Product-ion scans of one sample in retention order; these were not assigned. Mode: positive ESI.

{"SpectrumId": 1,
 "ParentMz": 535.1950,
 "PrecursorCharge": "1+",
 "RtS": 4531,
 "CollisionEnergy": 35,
 "peak_list": {"525.728": 6,"520.244": 20,"517.377": 29,"516.453": 12,"491.008": 39,"489.191": 53,"476.274": 39,"475.411": 11,"474.137": 13,"391.208": 5,"373.033": 100,"355.174": 5,"343.368": 5,"341.109": 21,"323.118": 7,"313.268": 4,"309.239": 9,"291.105": 15,"199.022": 7,"179.047": 9,"177.147": 49,"163.002": 54}}

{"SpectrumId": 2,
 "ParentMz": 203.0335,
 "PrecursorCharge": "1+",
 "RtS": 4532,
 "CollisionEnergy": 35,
 "peak_list": {"175.039": 38,"158.971": 100,"146.952": 40,"131.013": 18}}

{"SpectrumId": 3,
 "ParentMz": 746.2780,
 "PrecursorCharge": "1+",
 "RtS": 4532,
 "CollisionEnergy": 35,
 "peak_list": {"730.511": 41,"729.897": 14,"729.267": 25,"727.828": 100,"713.233": 10,"709.494": 23,"701.719": 53,"700.389": 10,"691.480": 14,"685.828": 24,"684.370": 11,"681.620": 13,"674.467": 11,"671.602": 22,"667.768": 10,"663.451": 19,"631.373": 19,"628.995": 51,"627.336": 19,"615.428": 19,"611.293": 14,"605.541": 17,"588.222": 19,"585.467": 19,"583.603": 25,"578.191": 17,"565.640": 12,"527.550": 11,"509.433": 10,"506.557": 16,"498.464": 35,"497.514": 10,"455.250": 39,"449.704": 40,"419.188": 16,"374.377": 11}}

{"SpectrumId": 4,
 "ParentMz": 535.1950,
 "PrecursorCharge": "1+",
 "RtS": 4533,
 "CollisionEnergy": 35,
 "peak_list": {"520.151": 12,"517.409": 20,"516.625": 7,"499.434": 4,"491.198": 36,"490.197": 6,"489.127": 29,"476.226": 42,"475.351": 7,"474.191": 5,"461.347": 4,"373.135": 100,"341.282": 11,"323.147": 10,"309.322": 6,"291.216": 5,"277.232": 5,"179.181": 7,"177.087": 51,"163.113": 41}}

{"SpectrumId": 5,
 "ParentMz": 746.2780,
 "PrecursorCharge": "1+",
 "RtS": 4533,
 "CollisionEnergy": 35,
 "peak_list": {"729.546": 100,"728.859": 57,"716.374": 11,"712.133": 13,"702.911": 24,"701.229": 9,"700.607": 11,"687.754": 23,"677.751": 9,"663.255": 12,"661.782": 24,"659.420": 10,"649.359": 13,"647.289": 14,"631.396": 21,"626.318": 18,"613.012": 8,"609.209": 8,"585.670": 18,"579.435": 9,"575.774": 19,"551.433": 19,"547.401": 14,"529.040": 18,"523.232": 71,"522.311": 20,"507.203": 15,"503.131": 13,"481.661": 10,"465.295": 17,"460.195": 9,"457.320": 14,"441.327": 14,"437.283": 57,"326.134": 9,"279.217": 20}}

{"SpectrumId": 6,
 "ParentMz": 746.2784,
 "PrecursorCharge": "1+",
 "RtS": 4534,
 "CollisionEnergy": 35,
 "peak_list": {"732.518": 14,"728.850": 51,"728.225": 100,"727.537": 30,"718.249": 30,"709.448": 14,"701.588": 45,"700.723": 24,"691.835": 22,"685.375": 36,"684.484": 24,"661.615": 41,"658.821": 18,"653.623": 40,"616.740": 18,"612.378": 13,"607.604": 22,"604.586": 17,"592.510": 13,"589.688": 14,"583.006": 15,"558.712": 73,"558.007": 20,"527.580": 21,"519.370": 23,"489.317": 42,"459.379": 20,"449.545": 17,"444.797": 28,"430.355": 14,"420.306": 33,"417.331": 17,"397.483": 15,"385.336": 22,"378.046": 19,"342.233": 15}}

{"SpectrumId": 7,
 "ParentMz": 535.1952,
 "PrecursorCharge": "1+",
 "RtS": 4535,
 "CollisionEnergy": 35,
 "peak_list": {"520.180": 19,"517.292": 30,"516.615": 5,"499.467": 9,"491.103": 25,"489.292": 16,"488.654": 11,"479.399": 6,"477.239": 9,"476.309": 23,"474.240": 4,"465.145": 5,"373.095": 100,"341.254": 12,"323.067": 4,"309.219": 7,"291.319": 5,"287.231": 4,"179.060": 7,"177.136": 39,"163.061": 52}}

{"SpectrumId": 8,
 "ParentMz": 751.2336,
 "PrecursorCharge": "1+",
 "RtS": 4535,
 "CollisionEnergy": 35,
 "peak_list": {"707.399": 28,"557.210": 100,"395.136": 6}}

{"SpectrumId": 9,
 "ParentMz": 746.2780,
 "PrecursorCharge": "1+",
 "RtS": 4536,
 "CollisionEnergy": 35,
 "peak_list": {"728.587": 100,"727.159": 35,"718.175": 26,"710.730": 16,"710.065": 12,"703.146": 19,"702.017": 12,"701.389": 42,"699.984": 9,"688.655": 10,"667.484": 17,"662.710": 10,"644.647": 12,"626.722": 16,"612.534": 9,"608.476": 11,"605.637": 21,"592.470": 14,"564.540": 11,"559.336": 18,"547.450": 23,"512.181": 10,"505.156": 9,"488.474": 15,"479.197": 18,"457.773": 10,"447.395": 11,"445.296": 13,"420.892": 9,"396.733": 12,"393.202": 9,"385.293": 9,"374.258": 13,"323.069": 22,"263.196": 14,"237.116": 12}}

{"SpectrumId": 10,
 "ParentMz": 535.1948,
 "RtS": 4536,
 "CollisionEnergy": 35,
 "peak_list": {"520.253": 20,"517.243": 30,"516.461": 12,"499.416": 5,"491.264": 26,"490.494": 10,"489.132": 33,"477.449": 7,"476.257": 19,"475.181": 6,"463.289": 5,"447.196": 5,"392.273": 7,"373.178": 100,"341.038": 17,"322.979": 13,"321.267": 7,"291.117": 9,"287.173": 5,"198.944": 6,"179.035": 10,"177.025": 45,"163.016": 56}}

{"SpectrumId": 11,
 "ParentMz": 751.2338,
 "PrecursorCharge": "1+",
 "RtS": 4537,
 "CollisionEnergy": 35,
 "peak_list": {"707.379": 30,"557.180": 100,"395.180": 5}}

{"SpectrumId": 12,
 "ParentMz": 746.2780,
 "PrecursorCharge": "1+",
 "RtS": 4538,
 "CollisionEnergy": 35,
 "peak_list": {"731.792": 47,"729.556": 21,"728.570": 57,"727.612": 100,"716.018": 50,"710.690": 27,"710.056": 46,"705.272": 23,"700.036": 57,"685.044": 30,"683.253": 19,"682.266": 26,"665.266": 13,"657.596": 13,"652.212": 11,"645.677": 16,"616.052": 34,"615.291": 24,"604.580": 10,"591.478": 50,"575.748": 13,"573.327": 57,"549.500": 19,"548.547": 11,"547.504": 52,"533.473": 12,"448.697": 12,"440.064": 48,"439.245": 49,"433.445": 15,"425.085": 18,"422.176": 18,"399.259": 11,"377.305": 13,"327.304": 18,"241.170": 23}}

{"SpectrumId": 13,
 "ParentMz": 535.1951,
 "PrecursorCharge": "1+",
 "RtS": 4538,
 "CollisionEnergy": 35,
 "peak_list": {"520.145": 12,"517.545": 34,"516.797": 27,"516.066": 8,"500.348": 6,"498.830": 6,"491.138": 36,"489.192": 30,"479.200": 6,"476.108": 19,"475.263": 9,"457.452": 4,"455.805": 5,"451.036": 5,"402.065": 5,"391.654": 17,"373.137": 100,"371.999": 4,"340.978": 21,"335.407": 6,"323.103": 6,"309.105": 13,"291.153": 9,"287.205": 8,"284.995": 5,"271.186": 4,"227.179": 8,"195.028": 10,"177.097": 50,"163.064": 63}}

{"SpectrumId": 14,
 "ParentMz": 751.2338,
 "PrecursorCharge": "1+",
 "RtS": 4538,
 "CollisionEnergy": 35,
 "peak_list": {"707.375": 36,"557.248": 100,"395.229": 6}}

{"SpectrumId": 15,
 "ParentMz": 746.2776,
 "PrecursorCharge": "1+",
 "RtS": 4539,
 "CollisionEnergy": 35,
 "peak_list": {"741.176": 8,"728.455": 48,"727.570": 100,"718.271": 18,"710.570": 22,"705.258": 6,"701.586": 17,"700.858": 10,"686.683": 11,"684.564": 10,"683.764": 16,"681.806": 10,"672.489": 19,"664.370": 6,"659.978": 19,"648.719": 8,"640.161": 7,"637.650": 10,"629.687": 12,"613.492": 8,"610.289": 21,"601.267": 8,"587.664": 6,"573.564": 22,"559.589": 7,"501.149": 17,"475.428": 9,"459.224": 6,"452.515": 12,"439.429": 19,"435.468": 12,"413.420": 22,"403.335": 14,"367.018": 10,"356.087": 8,"317.190": 8}}

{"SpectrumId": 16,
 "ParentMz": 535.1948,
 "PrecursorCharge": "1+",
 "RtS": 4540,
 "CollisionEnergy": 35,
 "peak_list": {"517.437": 25,"502.375": 4,"491.197": 16,"489.182": 16,"477.207": 6,"476.230": 17,"450.092": 5,"373.111": 100,"341.201": 7,"334.317": 4,"323.109": 5,"309.323": 7,"280.932": 5,"260.972": 4,"177.155": 25,"163.092": 35}}

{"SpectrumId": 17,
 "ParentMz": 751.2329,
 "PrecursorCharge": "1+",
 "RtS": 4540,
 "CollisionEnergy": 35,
 "peak_list": {"707.350": 34,"557.195": 100,"395.194": 7}}

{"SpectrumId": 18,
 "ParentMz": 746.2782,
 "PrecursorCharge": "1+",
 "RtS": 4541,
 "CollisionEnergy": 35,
 "peak_list": {"737.305": 13,"729.481": 16,"727.494": 69,"723.099": 22,"716.115": 12,"710.541": 15,"700.237": 100,"687.770": 8,"685.534": 8,"683.616": 11,"638.731": 8,"630.034": 22,"605.658": 19,"600.757": 15,"589.811": 8,"587.227": 13,"569.342": 11,"553.432": 12,"549.419": 8,"547.236": 13,"534.550": 15,"532.972": 9,"511.572": 11,"509.121": 8,"466.004": 9,"456.203": 12,"439.115": 8,"438.478": 8,"422.226": 9,"391.063": 9,"385.195": 8,"363.168": 12,"355.409": 11,"342.204": 18,"325.326": 15,"224.276": 8}}

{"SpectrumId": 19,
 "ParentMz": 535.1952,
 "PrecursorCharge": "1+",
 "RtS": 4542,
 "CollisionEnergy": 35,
 "peak_list": {"520.216": 4,"517.049": 79,"507.302": 6,"505.932": 4,"498.991": 12,"491.222": 28,"489.129": 24,"476.271": 18,"463.252": 9,"447.667": 6,"435.344": 6,"424.978": 5,"415.044": 5,"410.185": 5,"408.158": 7,"407.259": 4,"401.243": 5,"376.442": 6,"373.185": 100,"353.281": 5,"352.409": 8,"350.388": 9,"341.157": 6,"323.194": 16,"308.955": 4,"291.197": 5,"178.883": 7,"177.038": 29,"163.130": 56}}

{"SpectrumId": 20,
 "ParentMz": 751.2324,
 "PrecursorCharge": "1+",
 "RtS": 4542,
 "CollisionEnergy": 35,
 "peak_list": {"707.475": 31,"557.213": 100,"395.258": 7}}

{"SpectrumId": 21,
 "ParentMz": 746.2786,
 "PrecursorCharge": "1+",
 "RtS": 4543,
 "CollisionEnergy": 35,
 "peak_list": {"736.937": 28,"729.231": 15,"728.395": 100,"727.425": 77,"715.587": 14,"710.384": 37,"709.398": 18,"708.255": 25,"701.149": 20,"685.583": 13,"681.676": 14,"648.230": 22,"632.439": 11,"623.255": 16,"611.663": 12,"597.580": 19,"593.362": 16,"589.439": 32,"583.044": 15,"581.312": 18,"573.712": 20,"559.308": 15,"558.670": 16,"553.474": 13,"545.425": 20,"528.229": 17,"523.253": 31,"498.387": 12,"477.220": 10,"460.321": 13,"447.477": 21,"414.984": 18,"369.341": 15,"339.968": 23,"299.227": 21,"221.271": 20}}

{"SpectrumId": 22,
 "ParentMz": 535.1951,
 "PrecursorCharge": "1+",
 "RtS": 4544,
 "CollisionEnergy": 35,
 "peak_list": {"525.524": 13,"519.867": 11,"517.909": 11,"517.298": 56,"516.531": 63,"499.328": 22,"492.122": 13,"491.216": 41,"490.220": 11,"489.281": 36,"477.301": 9,"476.377": 6,"475.465": 6,"465.296": 6,"449.111": 6,"435.180": 7,"409.927": 10,"397.277": 7,"391.807": 11,"373.129": 100,"367.315": 7,"362.875": 7,"355.031": 7,"351.326": 7,"349.206": 8,"341.838": 6,"339.106": 6,"337.066": 7,"327.225": 7,"303.115": 7,"241.010": 8,"225.195": 12,"223.059": 9,"199.006": 10,"177.069": 59,"163.078": 45}}

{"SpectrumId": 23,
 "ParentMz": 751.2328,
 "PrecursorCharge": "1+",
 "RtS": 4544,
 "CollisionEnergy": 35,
 "peak_list": {"707.444": 33,"557.289": 100,"395.243": 7}}

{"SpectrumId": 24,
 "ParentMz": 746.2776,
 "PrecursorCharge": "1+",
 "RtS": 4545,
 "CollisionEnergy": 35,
 "peak_list": {"734.137": 14,"732.530": 13,"729.364": 12,"728.435": 45,"727.576": 100,"718.139": 19,"710.227": 13,"709.542": 14,"702.938": 13,"701.824": 30,"700.253": 18,"699.601": 23,"683.600": 24,"682.161": 33,"671.663": 12,"661.607": 24,"655.941": 22,"647.851": 15,"626.408": 19,"606.582": 20,"582.261": 16,"559.298": 24,"549.858": 12,"540.359": 13,"536.363": 12,"523.339": 25,"492.159": 13,"488.769": 22,"463.304": 14,"461.497": 17,"439.171": 22,"418.016": 16,"406.468": 20,"391.089": 16,"336.985": 13,"318.947": 20}}

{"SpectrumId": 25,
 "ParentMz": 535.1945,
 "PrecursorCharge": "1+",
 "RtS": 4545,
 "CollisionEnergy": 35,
 "peak_list": {"526.503": 11,"525.306": 12,"517.440": 78,"516.788": 61,"513.497": 30,"499.302": 29,"494.888": 12,"491.304": 44,"489.499": 16,"488.790": 32,"479.428": 11,"477.174": 14,"475.266": 30,"474.482": 11,"459.287": 13,"443.430": 17,"429.510": 19,"419.303": 13,"403.338": 13,"397.221": 11,"379.318": 13,"373.093": 100,"366.198": 11,"363.360": 13,"359.032": 14,"354.297": 13,"343.245": 35,"341.422": 33,"326.117": 11,"322.890": 20,"309.285": 29,"293.216": 13,"286.940": 17,"179.167": 11,"176.954": 44,"163.047": 36}}

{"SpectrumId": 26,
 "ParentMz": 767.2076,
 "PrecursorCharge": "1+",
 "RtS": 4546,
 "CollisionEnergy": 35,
 "peak_list": {"748.700": 8,"723.373": 9,"573.144": 100}}

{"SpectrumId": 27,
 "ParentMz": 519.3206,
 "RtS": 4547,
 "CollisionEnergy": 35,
 "peak_list": {"501.393": 56,"184.985": 100}}

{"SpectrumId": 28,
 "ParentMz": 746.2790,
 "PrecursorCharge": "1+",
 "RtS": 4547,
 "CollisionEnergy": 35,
 "peak_list": {"733.250": 43,"729.154": 15,"728.324": 26,"727.508": 100,"718.986": 38,"713.486": 41,"711.410": 17,"710.178": 35,"705.145": 23,"703.018": 10,"700.334": 30,"699.519": 14,"697.206": 20,"683.544": 16,"673.539": 21,"655.426": 21,"642.513": 16,"622.550": 29,"610.319": 15,"582.301": 35,"573.180": 13,"569.381": 14,"560.169": 36,"558.428": 14,"557.735": 34,"547.459": 68,"543.341": 23,"527.360": 10,"523.994": 11,"514.790": 10,"486.795": 21,"439.271": 27,"424.054": 15,"377.047": 19,"349.140": 22,"262.103": 15}}

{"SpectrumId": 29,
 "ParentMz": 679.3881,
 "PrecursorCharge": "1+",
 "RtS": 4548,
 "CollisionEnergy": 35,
 "peak_list": {"667.082": 11,"661.633": 40,"660.689": 59,"657.041": 8,"655.452": 16,"650.320": 19,"642.651": 14,"635.167": 12,"632.857": 8,"619.306": 13,"617.408": 15,"616.511": 11,"609.454": 9,"600.783": 15,"597.833": 21,"581.545": 8,"579.566": 20,"575.510": 13,"553.414": 9,"548.751": 10,"546.309": 10,"543.266": 8,"535.472": 100,"509.396": 8,"507.383": 27,"506.290": 87,"505.449": 17,"502.996": 11,"465.349": 8,"462.211": 8,"413.324": 19,"385.336": 63,"383.319": 10,"361.251": 10,"349.202": 14,"323.063": 10}}

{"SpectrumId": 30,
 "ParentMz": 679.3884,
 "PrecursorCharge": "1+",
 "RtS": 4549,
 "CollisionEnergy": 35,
 "peak_list": {"661.286": 82,"660.502": 19,"657.530": 26,"656.130": 13,"651.157": 8,"645.817": 14,"643.477": 19,"631.623": 10,"605.427": 23,"603.407": 27,"601.605": 11,"599.073": 11,"579.647": 11,"535.855": 9,"535.246": 100,"525.402": 10,"522.624": 9,"519.391": 10,"507.386": 14,"506.309": 61,"505.439": 17,"502.448": 11,"491.569": 13,"466.537": 9,"455.519": 9,"453.033": 9,"443.447": 8,"439.133": 12,"415.438": 21,"414.455": 23,"407.237": 13,"385.173": 70,"351.290": 21,"343.331": 14,"288.218": 11,"259.088": 9}}

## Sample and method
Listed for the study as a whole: Petroselinum crispum, blank sample
Mass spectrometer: LTQ-FT (Thermo Fisher Scientific)
Sample: organism: Petroselinum crispum; tissue: shoot; cultivar: Paramount; treatment: cultivation shelf grown, 15N labeled
Dataset: LC-MS analysis of parsley
